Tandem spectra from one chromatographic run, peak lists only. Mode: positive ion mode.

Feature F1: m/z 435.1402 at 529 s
ProductMz | Rel. Int.
351.0675 | 0.05
369.0809 | 0.13
389.1071 | 0.26
394.1118 | 0.11
405.1012 | 0.04
407.1181 | 0.87
412.1234 | 1.00
430.1341 | 0.81
435.1392 | 0.11

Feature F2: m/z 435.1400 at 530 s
ProductMz | Rel. Int.
351.0724 | 0.07
369.0809 | 0.15
387.0922 | 0.04
389.1061 | 0.26
394.1120 | 0.10
407.1179 | 1.00
412.1230 | 0.83
430.1338 | 0.77
435.1357 | 0.09

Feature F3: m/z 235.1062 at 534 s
ProductMz | Rel. Int.
111.0536 | 0.19
151.0391 | 0.49
152.0424 | 0.03
235.1062 | 1.00

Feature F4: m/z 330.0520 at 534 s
ProductMz | Rel. Int.
289.0239 | 0.04
307.0356 | 0.96
308.0382 | 0.04
325.0461 | 1.00
326.0488 | 0.05
330.0512 | 0.20

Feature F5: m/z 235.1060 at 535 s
ProductMz | Rel. Int.
111.0535 | 0.17
151.0389 | 0.45
235.1060 | 1.00

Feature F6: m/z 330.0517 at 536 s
ProductMz | Rel. Int.
289.0232 | 0.05
307.0352 | 0.59
325.0458 | 1.00
330.0510 | 0.13

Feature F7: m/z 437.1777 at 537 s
ProductMz | Rel. Int.
191.0364 | 0.05
207.0317 | 0.04
219.0670 | 0.07
232.0755 | 0.14
233.0832 | 0.27
246.0909 | 0.09
247.0985 | 0.06
273.1138 | 0.03
274.1219 | 0.06
334.1675 | 0.23
352.1768 | 0.04
353.0693 | 0.03
391.1044 | 0.08
396.1083 | 0.07
408.1217 | 0.06
409.1176 | 0.35
414.1234 | 0.49
432.1343 | 1.00

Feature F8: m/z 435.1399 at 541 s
ProductMz | Rel. Int.
351.0722 | 0.03
369.0818 | 0.10
389.1074 | 0.26
394.1112 | 0.06
407.1186 | 1.00
412.1237 | 0.55
430.1345 | 0.50
435.1389 | 0.08

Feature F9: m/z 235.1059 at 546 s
ProductMz | Rel. Int.
111.0534 | 0.16
151.0389 | 0.45
235.1059 | 1.00

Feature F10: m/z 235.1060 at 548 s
ProductMz | Rel. Int.
111.0533 | 0.16
151.0387 | 0.46
235.1057 | 1.00

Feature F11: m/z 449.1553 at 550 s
ProductMz | Rel. Int.
299.0027 | 0.06
305.8122 | 0.03
313.0149 | 0.06
365.0864 | 0.05
383.0964 | 0.14
403.1211 | 0.17
408.1249 | 0.14
421.1336 | 0.84
426.1389 | 1.00
444.1498 | 0.90
449.1560 | 0.14

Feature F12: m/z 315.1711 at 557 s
ProductMz | Rel. Int.
114.9614 | 0.05
153.1026 | 0.04
154.1087 | 0.50
155.1125 | 0.04
170.0859 | 0.93
171.0896 | 0.07
186.1652 | 0.04
315.1714 | 1.00

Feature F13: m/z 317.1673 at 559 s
ProductMz | Rel. Int.
116.9569 | 0.02
153.1021 | 0.03
154.1084 | 0.31
155.1121 | 0.03
156.1145 | 0.03
170.0856 | 0.12
171.0890 | 0.05
172.0811 | 0.51
186.1646 | 0.03
317.1681 | 1.00

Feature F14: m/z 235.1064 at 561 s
ProductMz | Rel. Int.
111.0535 | 0.17
151.0390 | 0.48
179.1068 | 0.03
235.1061 | 1.00

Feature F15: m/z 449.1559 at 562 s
ProductMz | Rel. Int.
383.0977 | 0.07
403.1230 | 0.21
408.1273 | 0.11
421.1342 | 0.82
426.1394 | 1.00
444.1501 | 0.75
449.1549 | 0.16

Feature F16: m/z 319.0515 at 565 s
ProductMz | Rel. Int.
69.0649 | 0.01
70.0829 | 0.01
72.9000 | 0.01
121.0419 | 0.01
146.1094 | 0.01
158.9862 | 0.01
205.0990 | 0.01
220.1244 | 0.01
232.1272 | 0.01
263.2801 | 0.01
304.0284 | 0.01
319.0510 | 1.00

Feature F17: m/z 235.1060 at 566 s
ProductMz | Rel. Int.
111.0534 | 0.17
151.0388 | 0.47
235.1059 | 1.00

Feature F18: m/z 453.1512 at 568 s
ProductMz | Rel. Int.
220.0546 | 0.46
221.0632 | 0.52
232.0762 | 0.14
233.0634 | 0.14
234.0706 | 0.78
235.0799 | 0.17
248.0886 | 0.17
261.0963 | 0.13
290.1354 | 0.15
301.0186 | 0.26
313.0199 | 0.39
327.0383 | 0.16
355.0653 | 0.34
369.0825 | 0.33
425.1305 | 1.00
430.1378 | 0.21
443.1403 | 0.22
448.1454 | 0.77

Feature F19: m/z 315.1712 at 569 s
ProductMz | Rel. Int.
114.9611 | 0.03
153.1023 | 0.03
154.1085 | 0.32
170.0856 | 0.61
181.0871 | 0.02
186.1648 | 0.03
315.1709 | 1.00

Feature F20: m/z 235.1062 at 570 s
ProductMz | Rel. Int.
111.0533 | 0.18
151.0388 | 0.49
235.1059 | 1.00

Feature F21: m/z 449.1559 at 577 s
ProductMz | Rel. Int.
367.0993 | 0.03
383.0973 | 0.14
385.1129 | 0.03
403.1231 | 0.29
421.1336 | 1.00
426.1389 | 0.14
444.1498 | 0.12

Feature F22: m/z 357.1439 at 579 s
ProductMz | Rel. Int.
297.1670 | 0.04
327.1770 | 0.58
357.1455 | 1.00

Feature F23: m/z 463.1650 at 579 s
ProductMz | Rel. Int.
64.9046 | 0.04
106.9155 | 0.04
149.0032 | 0.04
156.9792 | 0.04
178.8118 | 0.04
212.0181 | 0.04
256.1674 | 0.04
281.3247 | 0.04
313.1604 | 0.05
373.1846 | 0.04
385.1464 | 0.05
397.1136 | 0.17
417.1375 | 0.21
422.1451 | 0.08
435.1491 | 1.00
440.1547 | 0.80
458.1646 | 0.74
463.1663 | 0.10

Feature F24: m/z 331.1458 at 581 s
ProductMz | Rel. Int.
114.9611 | 0.02
130.9379 | 0.02
145.9905 | 0.16
153.1024 | 0.02
154.1083 | 0.29
164.0010 | 0.53
170.0855 | 0.36
179.0530 | 0.39
186.1647 | 0.36
202.1418 | 0.66
234.1139 | 0.10
331.1478 | 1.00

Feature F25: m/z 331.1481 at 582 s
ProductMz | Rel. Int.
145.9904 | 0.15
154.1084 | 0.28
164.0010 | 0.56
165.0080 | 0.02
170.0854 | 0.37
179.0531 | 0.39
186.1647 | 0.35
202.1419 | 0.63
234.1140 | 0.09
331.1479 | 1.00

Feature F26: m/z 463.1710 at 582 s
ProductMz | Rel. Int.
397.1108 | 0.12
417.1389 | 0.26
422.1404 | 0.10
435.1494 | 1.00
440.1545 | 0.63
458.1656 | 0.67
463.1662 | 0.11

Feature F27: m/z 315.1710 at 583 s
ProductMz | Rel. Int.
114.9607 | 0.02
153.1021 | 0.03
154.1083 | 0.33
170.0855 | 0.60
186.1647 | 0.03
315.1707 | 1.00

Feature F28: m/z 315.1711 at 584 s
ProductMz | Rel. Int.
114.9612 | 0.03
153.1018 | 0.03
154.1084 | 0.33
170.0856 | 0.68
186.1645 | 0.04
315.1706 | 1.00

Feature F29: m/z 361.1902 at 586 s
ProductMz | Rel. Int.
55.0414 | 0.07
152.0239 | 0.07
171.7981 | 0.07
181.2224 | 0.06
291.3129 | 0.07
312.2653 | 0.08
315.1971 | 0.09
361.1889 | 1.00

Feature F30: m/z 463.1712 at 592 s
ProductMz | Rel. Int.
379.1030 | 0.03
397.1127 | 0.09
417.1387 | 0.23
422.1424 | 0.09
435.1498 | 1.00
440.1548 | 0.79
458.1656 | 0.67
463.1715 | 0.16

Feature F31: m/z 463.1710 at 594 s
ProductMz | Rel. Int.
397.1125 | 0.10
417.1384 | 0.23
422.1423 | 0.08
435.1494 | 1.00
440.1545 | 0.62
458.1654 | 0.50
463.1732 | 0.13

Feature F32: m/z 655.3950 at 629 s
ProductMz | Rel. Int.
69.0444 | 1.00
108.0383 | 0.03
114.0870 | 0.03
119.8451 | 0.03
127.1194 | 0.04
262.1494 | 0.03
263.1227 | 0.03
283.1091 | 0.08
313.1205 | 0.15
322.0315 | 0.03
369.1815 | 0.20
401.2647 | 0.03
434.6711 | 0.03
468.7203 | 0.03
500.3617 | 0.04
543.1918 | 0.28
565.2495 | 0.03
599.2461 | 0.12

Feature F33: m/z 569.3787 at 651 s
ProductMz | Rel. Int.
83.0372 | 0.76
95.0149 | 0.81
102.1349 | 0.68
145.9662 | 0.84
182.8335 | 0.86
192.8238 | 0.82
196.0794 | 0.78
249.2349 | 0.74
253.9470 | 0.80
329.0511 | 0.80
329.0847 | 1.00
495.8708 | 0.80
499.2010 | 0.84
567.5684 | 0.87

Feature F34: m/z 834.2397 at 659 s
ProductMz | Rel. Int.
91.0571 | 0.26
167.0552 | 0.61
221.0838 | 0.19
225.0421 | 0.30
239.0947 | 0.84
240.0956 | 0.25
241.0925 | 0.20
285.0093 | 0.22
299.0614 | 1.00
300.0620 | 0.35
301.0594 | 0.40
355.0695 | 0.79
356.0695 | 0.39
357.0676 | 0.58
359.0279 | 0.42
360.0281 | 0.25
361.0266 | 0.27
373.0788 | 0.18

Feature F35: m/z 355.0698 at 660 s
ProductMz | Rel. Int.
73.0464 | 0.08
91.0570 | 1.00
114.0729 | 0.13
268.9779 | 0.32
285.0092 | 0.70
286.9877 | 0.22
303.0197 | 0.45
304.9980 | 0.05
339.0367 | 0.03
355.0716 | 0.73

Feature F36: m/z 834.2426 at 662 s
ProductMz | Rel. Int.
91.0569 | 0.28
149.0446 | 0.18
167.0552 | 0.53
225.0424 | 0.28
239.0947 | 0.83
240.0953 | 0.21
241.0920 | 0.19
285.0092 | 0.20
299.0612 | 1.00
300.0618 | 0.37
301.0589 | 0.39
355.0690 | 0.75
356.0699 | 0.39
357.0674 | 0.57
359.0273 | 0.42
360.0283 | 0.20
361.0256 | 0.27
373.0791 | 0.17

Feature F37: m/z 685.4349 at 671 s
ProductMz | Rel. Int.
670.4109 | 0.01
685.4342 | 1.00

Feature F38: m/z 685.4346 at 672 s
ProductMz | Rel. Int.
670.4096 | 0.01
685.4349 | 1.00

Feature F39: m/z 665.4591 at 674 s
ProductMz | Rel. Int.
439.2027 | 0.06
440.2070 | 0.17
441.2072 | 0.16
495.2650 | 0.13
496.2688 | 0.76
497.2718 | 1.00
552.3324 | 0.19
553.3353 | 0.43
609.3976 | 0.08

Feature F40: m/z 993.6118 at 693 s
ProductMz | Rel. Int.
71.0722 | 0.02
101.0590 | 0.01
201.1117 | 0.04
313.2368 | 0.09
401.2105 | 0.03
481.2754 | 0.19
482.2793 | 0.05
507.3615 | 0.01
535.3232 | 0.15
536.3269 | 0.05
681.3792 | 0.10
682.3771 | 0.04
720.9827 | 0.01
735.4164 | 0.03
736.4245 | 0.02
881.4661 | 0.03
955.4796 | 0.01
993.6099 | 1.00

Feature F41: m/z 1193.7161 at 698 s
ProductMz | Rel. Int.
61.9425 | 0.05
82.9108 | 0.06
245.0465 | 0.05
313.2350 | 0.18
399.1334 | 0.05
401.2147 | 0.08
481.2737 | 0.11
535.3184 | 0.16
635.8319 | 0.05
681.3713 | 0.17
682.3738 | 0.06
735.4208 | 0.13
835.1276 | 0.05
881.4695 | 0.10
1000.7361 | 0.05
1078.8754 | 0.05
1173.1219 | 0.05
1193.7147 | 1.00

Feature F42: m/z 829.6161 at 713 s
ProductMz | Rel. Int.
54.9785 | 0.05
86.8716 | 0.05
101.0917 | 0.05
128.9359 | 0.05
146.8438 | 0.05
181.1537 | 0.05
223.9847 | 0.05
239.2552 | 0.07
247.7224 | 0.05
315.0825 | 0.05
321.2387 | 0.29
337.2707 | 0.17
377.4103 | 0.06
449.6925 | 0.05
531.3633 | 1.00
657.5027 | 0.29
707.1282 | 0.05
829.6139 | 0.69

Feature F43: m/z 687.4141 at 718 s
ProductMz | Rel. Int.
481.2463 | 0.03
482.2511 | 0.01
672.3884 | 0.01
687.4133 | 1.00

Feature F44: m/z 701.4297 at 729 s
ProductMz | Rel. Int.
701.4300 | 1.00

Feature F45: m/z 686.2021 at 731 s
ProductMz | Rel. Int.
91.0570 | 0.46
149.0444 | 0.11
167.0552 | 0.35
225.0427 | 0.29
239.0946 | 0.46
240.0957 | 0.14
241.0916 | 0.16
285.0090 | 0.11
299.0611 | 0.23
300.0618 | 0.10
301.0596 | 0.14
355.0691 | 0.27
356.0697 | 0.16
357.0672 | 0.27
359.0276 | 0.87
360.0282 | 0.50
361.0257 | 1.00
431.0869 | 0.11

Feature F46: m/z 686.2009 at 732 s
ProductMz | Rel. Int.
91.0569 | 0.46
149.0442 | 0.12
167.0550 | 0.37
225.0426 | 0.30
239.0943 | 0.48
240.0947 | 0.13
241.0913 | 0.17
285.0083 | 0.10
299.0605 | 0.22
301.0582 | 0.14
355.0691 | 0.28
356.0700 | 0.14
357.0667 | 0.30
359.0273 | 0.93
360.0279 | 0.48
361.0253 | 1.00
420.9937 | 0.10
431.0862 | 0.13

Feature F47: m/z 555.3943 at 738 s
ProductMz | Rel. Int.
263.1977 | 0.07
264.2008 | 0.03
313.1801 | 0.34
314.1836 | 0.57
315.1771 | 1.00
555.3892 | 0.18

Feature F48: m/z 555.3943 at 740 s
ProductMz | Rel. Int.
51.0479 | 0.04
110.9528 | 0.04
149.9881 | 0.05
205.8934 | 0.04
210.0053 | 0.04
263.1974 | 0.09
264.2010 | 0.04
313.1791 | 0.30
314.1831 | 0.56
315.1785 | 1.00
403.1009 | 0.04
421.1111 | 0.04
466.7987 | 0.04
504.2493 | 0.04
555.3867 | 0.14

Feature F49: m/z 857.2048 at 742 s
ProductMz | Rel. Int.
70.0094 | 0.02
74.0740 | 0.02
75.0687 | 0.03
86.0411 | 0.02
121.9811 | 0.02
177.7999 | 0.02
192.9868 | 0.02
206.1285 | 0.02
288.2265 | 0.02
335.2749 | 0.02
357.3206 | 0.02
379.2480 | 0.02
460.5342 | 0.02
470.3973 | 0.02
489.0062 | 0.02
662.5140 | 0.02
819.5018 | 0.02
857.2031 | 1.00

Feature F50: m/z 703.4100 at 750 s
ProductMz | Rel. Int.
228.1498 | 0.04
277.0597 | 0.06
293.0906 | 0.06
360.2429 | 0.03
481.2451 | 0.03
483.2270 | 0.24
497.2784 | 0.03
631.3185 | 0.05
645.3674 | 0.14
655.3483 | 0.04
671.3826 | 1.00
685.3951 | 0.10

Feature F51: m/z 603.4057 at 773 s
ProductMz | Rel. Int.
128.9613 | 0.29
161.0574 | 0.09
194.8240 | 0.03
241.0864 | 0.86
280.9539 | 0.03
385.3070 | 1.00

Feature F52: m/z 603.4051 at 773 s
ProductMz | Rel. Int.
52.9029 | 0.03
62.9869 | 0.03
76.9936 | 0.03
89.9324 | 0.04
128.9614 | 0.28
161.0564 | 0.10
174.1054 | 0.03
199.0550 | 0.04
225.0090 | 0.03
241.0869 | 1.00
259.0959 | 0.06
385.3078 | 0.95
403.9171 | 0.04
575.7049 | 0.04
603.4031 | 0.08

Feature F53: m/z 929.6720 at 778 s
ProductMz | Rel. Int.
59.0158 | 0.05
128.0678 | 0.06
207.8831 | 0.05
228.0234 | 0.05
294.1210 | 0.07
340.3890 | 0.06
354.7708 | 0.06
362.8951 | 0.06
442.9460 | 0.06
449.3932 | 0.06
480.6701 | 0.06
551.2735 | 0.06
645.7181 | 0.06
659.0062 | 0.06
817.3979 | 0.08
929.6703 | 1.00

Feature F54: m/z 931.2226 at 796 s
ProductMz | Rel. Int.
59.0671 | 0.05
73.0236 | 0.05
80.0575 | 0.04
98.0313 | 0.04
133.8684 | 0.04
185.2148 | 0.05
223.8360 | 0.04
300.8185 | 0.05
421.2878 | 0.05
496.3550 | 0.05
526.0316 | 0.05
540.0746 | 0.05
607.7380 | 0.07
671.1238 | 0.05
704.5602 | 0.05
931.2219 | 1.00

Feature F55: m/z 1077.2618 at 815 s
ProductMz | Rel. Int.
77.0724 | 0.67
120.9407 | 0.66
134.1803 | 0.64
220.2614 | 0.69
244.9312 | 0.65
254.1532 | 0.63
343.1482 | 0.63
388.1742 | 0.80
550.4899 | 0.65
680.4121 | 0.70
695.4805 | 1.00
1042.1045 | 0.99

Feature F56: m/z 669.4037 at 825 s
ProductMz | Rel. Int.
112.0600 | 0.03
123.0645 | 0.02
151.8888 | 0.03
157.0659 | 0.03
163.8715 | 0.03
201.7639 | 0.02
201.8083 | 0.02
220.2477 | 0.02
261.9840 | 0.03
283.2630 | 0.11
284.2669 | 0.08
311.2942 | 0.13
312.2972 | 0.11
371.0539 | 0.03
430.6842 | 0.02
489.4911 | 0.03
581.2972 | 0.03
669.4039 | 1.00

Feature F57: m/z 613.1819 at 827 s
ProductMz | Rel. Int.
91.0571 | 0.82
167.0553 | 0.47
239.0950 | 0.67
240.0945 | 0.48
241.0917 | 0.43
285.0090 | 0.18
286.0106 | 0.25
287.0088 | 0.29
299.0612 | 0.42
300.0628 | 0.47
301.0589 | 0.51
302.0596 | 0.36
355.0698 | 0.35
356.0706 | 0.85
357.0678 | 1.00
358.0676 | 0.93
376.0775 | 0.18
421.9936 | 0.24

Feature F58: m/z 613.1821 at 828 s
ProductMz | Rel. Int.
91.0571 | 0.56
167.0552 | 0.39
239.0948 | 0.58
240.0959 | 0.47
241.0919 | 0.37
285.0092 | 0.21
286.0101 | 0.18
299.0612 | 0.32
300.0619 | 0.43
301.0595 | 0.41
302.0601 | 0.28
355.0694 | 0.33
356.0700 | 0.80
357.0673 | 1.00
358.0677 | 0.99
374.0807 | 0.17
420.9922 | 0.15
421.9917 | 0.22

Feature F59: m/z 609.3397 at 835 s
ProductMz | Rel. Int.
73.0284 | 0.12
89.0594 | 0.13
97.9576 | 0.05
109.0302 | 0.05
114.1082 | 0.05
117.0898 | 0.06
133.0858 | 0.13
146.0896 | 0.05
205.1077 | 0.06
206.0312 | 0.05
277.0940 | 0.05
295.6877 | 0.05
297.2027 | 0.05
303.0364 | 0.05
544.0291 | 0.09
564.5042 | 0.05
605.9371 | 0.06
609.3372 | 1.00

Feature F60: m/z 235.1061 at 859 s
ProductMz | Rel. Int.
111.0534 | 0.16
113.9633 | 0.02
131.9739 | 0.04
151.0388 | 0.44
154.9902 | 0.01
224.9274 | 0.02
229.9270 | 0.02
235.1059 | 1.00

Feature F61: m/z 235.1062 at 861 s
ProductMz | Rel. Int.
111.0533 | 0.17
113.9629 | 0.02
131.9742 | 0.05
151.0388 | 0.45
154.9901 | 0.02
224.9270 | 0.01
229.9266 | 0.03
235.1058 | 1.00

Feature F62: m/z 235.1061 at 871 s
ProductMz | Rel. Int.
111.0534 | 0.16
113.9638 | 0.01
131.9741 | 0.03
151.0388 | 0.46
224.9265 | 0.01
229.9273 | 0.03
235.1059 | 1.00

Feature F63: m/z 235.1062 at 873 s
ProductMz | Rel. Int.
111.0534 | 0.18
113.9634 | 0.02
131.9743 | 0.03
151.0388 | 0.48
229.9268 | 0.02
235.1058 | 1.00

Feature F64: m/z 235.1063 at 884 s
ProductMz | Rel. Int.
111.0533 | 0.18
131.9742 | 0.02
151.0387 | 0.51
229.9282 | 0.02
235.1057 | 1.00

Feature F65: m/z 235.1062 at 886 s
ProductMz | Rel. Int.
111.0534 | 0.16
131.9740 | 0.02
151.0389 | 0.45
229.9269 | 0.02
235.1060 | 1.00

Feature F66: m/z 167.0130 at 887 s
ProductMz | Rel. Int.
68.8809 | 0.33
73.9304 | 0.30
88.1224 | 0.26
91.0291 | 0.26
120.9801 | 0.28
128.0446 | 0.33
132.9042 | 0.53
142.9673 | 0.32
143.9673 | 1.00
146.0983 | 0.29
149.0961 | 0.47
153.0592 | 0.30

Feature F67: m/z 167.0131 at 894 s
ProductMz | Rel. Int.
50.9996 | 0.32
52.9079 | 0.31
80.0149 | 0.35
82.0114 | 0.37
90.8609 | 0.33
90.8995 | 0.36
105.0056 | 0.61
140.9496 | 0.37
143.9659 | 1.00
150.9138 | 0.45
156.9927 | 0.36
165.0699 | 0.39

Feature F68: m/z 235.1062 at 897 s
ProductMz | Rel. Int.
111.0533 | 0.17
131.9738 | 0.02
151.0387 | 0.47
229.9266 | 0.02
235.1057 | 1.00

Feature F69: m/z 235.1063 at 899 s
ProductMz | Rel. Int.
111.0533 | 0.16
113.9636 | 0.02
131.9739 | 0.02
151.0387 | 0.45
229.9282 | 0.02
235.1058 | 1.00

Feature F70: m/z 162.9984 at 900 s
ProductMz | Rel. Int.
116.9659 | 0.16
139.9820 | 1.00

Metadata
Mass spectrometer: LTQ Orbitrap Elite
Run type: blank
Data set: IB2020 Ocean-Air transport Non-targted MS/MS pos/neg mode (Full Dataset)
